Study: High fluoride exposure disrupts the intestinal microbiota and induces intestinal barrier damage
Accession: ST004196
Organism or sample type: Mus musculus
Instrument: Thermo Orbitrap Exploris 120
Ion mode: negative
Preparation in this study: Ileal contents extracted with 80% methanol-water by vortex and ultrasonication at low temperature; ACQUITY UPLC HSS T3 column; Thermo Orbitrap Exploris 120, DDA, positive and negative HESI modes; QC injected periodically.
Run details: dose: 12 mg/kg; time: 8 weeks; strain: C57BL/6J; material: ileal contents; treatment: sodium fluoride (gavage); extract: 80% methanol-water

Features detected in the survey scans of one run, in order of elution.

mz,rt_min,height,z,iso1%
713.4979,6.56,9.0e5,1,69
661.4675,6.56,8.3e5,-,-
100.9296,6.56,8.2e5,-,-
414.2771,6.56,5.6e5,1,24
598.4962,6.56,4.2e5,1,47
395.2198,6.56,3.3e5,-,-
378.3004,6.56,2.5e6,1,24
446.1313,6.56,1.4e6,1,39
478.2257,6.56,1.1e6,1,42
100.9300,6.56,1.1e6,-,-
425.1628,6.56,9.1e5,1,29
440.3159,6.56,6.1e5,1,40
738.3944,6.56,5.4e5,1,69
475.1627,6.56,5.2e5,-,-
757.3966,6.56,3.8e5,1,52
492.0674,6.56,3.6e5,-,-
138.8899,6.56,3.4e5,-,-
806.5985,6.56,3.4e5,1,49
494.3234,6.56,1.7e6,-,-
102.9376,6.56,6.7e5,-,-
540.2416,6.56,3.8e5,-,-
603.3533,6.56,3.4e5,1,26
321.2193,6.57,8.6e5,1,22
100.9290,6.58,8.2e5,-,-
201.8016,6.58,4.0e5,-,-
195.8105,6.58,2.6e6,1,3
199.8046,6.58,1.7e6,-,-
153.8682,6.58,1.1e6,-,-
155.8653,6.58,7.9e5,-,-
533.2909,6.58,4.4e5,-,-
605.4050,6.59,4.5e5,1,58
403.1573,6.60,3.5e5,1,34
550.2257,6.61,3.8e5,1,53
450.3004,6.61,1.5e6,1,28
297.2429,6.63,9.9e5,1,19
463.3091,6.63,3.8e5,-,-
579.3890,6.64,8.6e5,1,36
339.2319,6.65,2.8e6,1,26
423.3258,6.65,2.4e6,1,33
236.8166,6.65,4.7e5,-,-
234.8194,6.65,1.1e6,-,-
244.8481,6.65,4.7e5,-,-
416.3159,6.66,7.5e5,1,29
353.1415,6.67,1.4e6,1,29
526.2256,6.68,2.4e6,1,38
462.2771,6.68,8.0e5,-,-
451.1626,6.68,6.1e5,-,-
441.3111,6.68,3.6e5,-,-
427.2149,6.69,9.1e5,1,36
102.9376,6.69,8.6e5,-,-
100.9275,6.69,5.9e5,-,-
313.8356,6.69,4.4e5,-,-
100.9595,6.69,3.6e5,-,-
464.0735,6.69,1.6e6,1,24
422.1310,6.69,1.6e6,1,35
702.4395,6.69,9.3e5,1,53
760.5566,6.69,6.1e5,-,-
877.6797,6.69,5.0e5,-,-
709.3971,6.69,4.7e5,1,54
100.9289,6.70,1.1e6,-,-
100.9295,6.70,1.1e6,-,-
401.1627,6.70,9.4e5,1,24
690.3922,6.70,7.4e5,1,57
620.4807,6.70,7.1e5,1,45
616.2051,6.70,6.3e5,1,47
468.0674,6.70,4.8e5,1,23
303.2322,6.70,1.5e6,1,27
631.5123,6.70,4.8e5,-,-
100.9080,6.71,3.2e5,-,-
428.2925,6.72,3.3e5,-,-
492.2417,6.72,5.6e5,1,39
392.3158,6.72,2.6e6,1,24
86.5082,6.73,6.2e5,-,-
861.5792,6.74,7.9e5,1,46
591.2654,6.74,4.6e5,-,-
878.4920,6.75,1.7e6,1,58
795.5571,6.75,4.7e5,-,-
433.2617,6.75,3.8e5,-,-
407.2644,6.78,4.5e5,1,28
102.9376,6.78,8.2e5,-,-
444.1050,6.79,8.6e5,1,29
402.1624,6.79,1.0e6,-,-
554.3362,6.79,9.7e5,1,39
619.4205,6.79,7.2e5,-,-
100.9594,6.79,6.4e5,-,-
341.1416,6.80,2.2e6,1,24
429.1731,6.80,1.4e6,1,28
530.3164,6.80,1.2e6,1,22
604.5072,6.80,1.1e6,-,-
590.4915,6.80,1.1e6,-,-
572.4803,6.80,1.0e6,1,38
702.4393,6.80,9.3e5,1,36
620.4807,6.80,7.6e5,1,59
680.4553,6.80,7.2e5,1,59
718.6103,6.80,5.2e5,-,-
687.4678,6.80,4.8e5,-,-
599.5006,6.80,4.7e5,-,-
650.4568,6.80,4.4e5,1,60
655.4422,6.80,4.1e5,-,-
606.5053,6.80,3.8e5,-,-
732.5605,6.80,1.9e6,-,-
382.1972,6.80,9.2e5,-,-
616.2048,6.80,8.9e5,-,-
646.4256,6.80,8.6e5,1,49
609.2762,6.80,7.0e5,1,52
618.2027,6.80,6.5e5,-,-
459.3313,6.80,5.3e5,-,-
407.3101,6.80,4.2e5,-,-
427.2151,6.80,3.4e5,-,-
715.5138,6.80,2.0e6,1,52
846.5544,6.80,1.8e6,1,51
571.2569,6.80,1.6e6,1,42
573.4518,6.80,1.5e6,-,-
99.9257,6.80,1.5e6,-,-
86.5083,6.80,1.3e6,-,-
86.6197,6.80,5.8e5,-,-
264.9439,6.80,3.5e5,-,-
669.5096,6.80,3.5e5,-,-
602.4452,6.81,2.2e6,1,31
888.6755,6.81,1.6e6,1,58
726.6241,6.81,1.6e6,1,51
102.9376,6.81,1.5e6,-,-
642.3947,6.81,1.2e6,1,43
591.4622,6.81,9.4e5,-,-
271.2273,6.81,8.7e5,-,-
400.1287,6.81,6.0e5,-,-
337.2049,6.81,5.8e5,-,-
327.2323,6.81,5.1e5,-,-
740.5198,6.81,4.9e5,-,-
392.3158,6.81,4.1e5,-,-
860.6820,6.81,4.0e5,-,-
372.3458,6.81,3.4e5,-,-
399.3469,6.81,1.8e6,1,31
483.2766,6.81,1.3e6,-,-
459.2777,6.81,1.3e6,-,-
890.6900,6.81,1.1e6,1,48
832.4863,6.81,1.0e6,1,73
539.1436,6.81,9.2e5,-,-
427.3783,6.81,9.1e5,-,-
886.6607,6.81,8.8e5,1,69
479.0826,6.81,7.7e5,-,-
733.5649,6.81,7.3e5,1,34
311.2012,6.81,7.2e5,-,-
655.1972,6.81,6.7e5,-,-
144.0412,6.81,6.5e5,-,-
687.5555,6.81,6.4e5,-,-
426.3003,6.81,6.2e5,-,-
412.3868,6.81,5.8e5,-,-
511.3065,6.81,5.6e5,-,-
491.3201,6.81,5.6e5,-,-
486.2850,6.81,5.5e5,-,-
409.2357,6.81,5.3e5,-,-
684.6133,6.81,5.2e5,-,-
229.9368,6.81,4.7e5,-,-
620.4240,6.81,4.5e5,-,-
511.2719,6.81,4.3e5,-,-
466.2845,6.81,4.2e5,-,-
715.6268,6.81,3.9e5,-,-
760.5566,6.81,3.5e5,-,-
739.6819,6.81,3.4e5,-,-
285.2429,6.82,2.7e6,1,29
630.5090,6.82,2.1e6,1,48
398.1312,6.82,1.8e6,-,-
479.3185,6.82,1.7e6,-,-
466.1653,6.82,1.7e6,1,40
118.9325,6.82,1.5e6,-,-
865.5006,6.82,1.5e6,-,-
297.1524,6.82,1.5e6,-,-
566.4779,6.82,1.4e6,1,36
521.4932,6.82,1.3e6,1,31
479.2778,6.82,1.3e6,1,29
563.5032,6.82,8.9e5,-,-
846.6658,6.82,8.5e5,-,-
267.1432,6.82,8.5e5,-,-
425.3624,6.82,6.7e5,-,-
474.3617,6.82,6.6e5,-,-
602.4799,6.82,6.3e5,-,-
525.3242,6.82,6.1e5,-,-
630.4767,6.82,5.6e5,-,-
94.7902,6.82,5.6e5,-,-
507.2728,6.82,5.0e5,-,-
259.1003,6.82,4.6e5,-,-
218.8520,6.82,4.5e5,-,-
667.5257,6.82,4.0e5,-,-
861.6847,6.82,3.9e5,-,-
507.3127,6.82,3.9e5,-,-
195.9054,6.82,3.8e5,-,-
384.2183,6.82,3.5e5,-,-
672.5772,6.82,3.3e5,-,-
608.5249,6.82,2.8e6,1,52
217.8534,6.82,1.9e6,-,-
194.9054,6.82,1.9e6,-,-
458.2933,6.82,1.7e6,1,28
559.4721,6.82,1.7e6,1,45
230.0527,6.82,1.4e6,-,-
325.2376,6.82,1.3e6,-,-
283.2638,6.82,1.1e6,-,-
497.2924,6.82,1.1e6,-,-
381.3364,6.82,1.1e6,1,26
452.2768,6.82,1.0e6,-,-
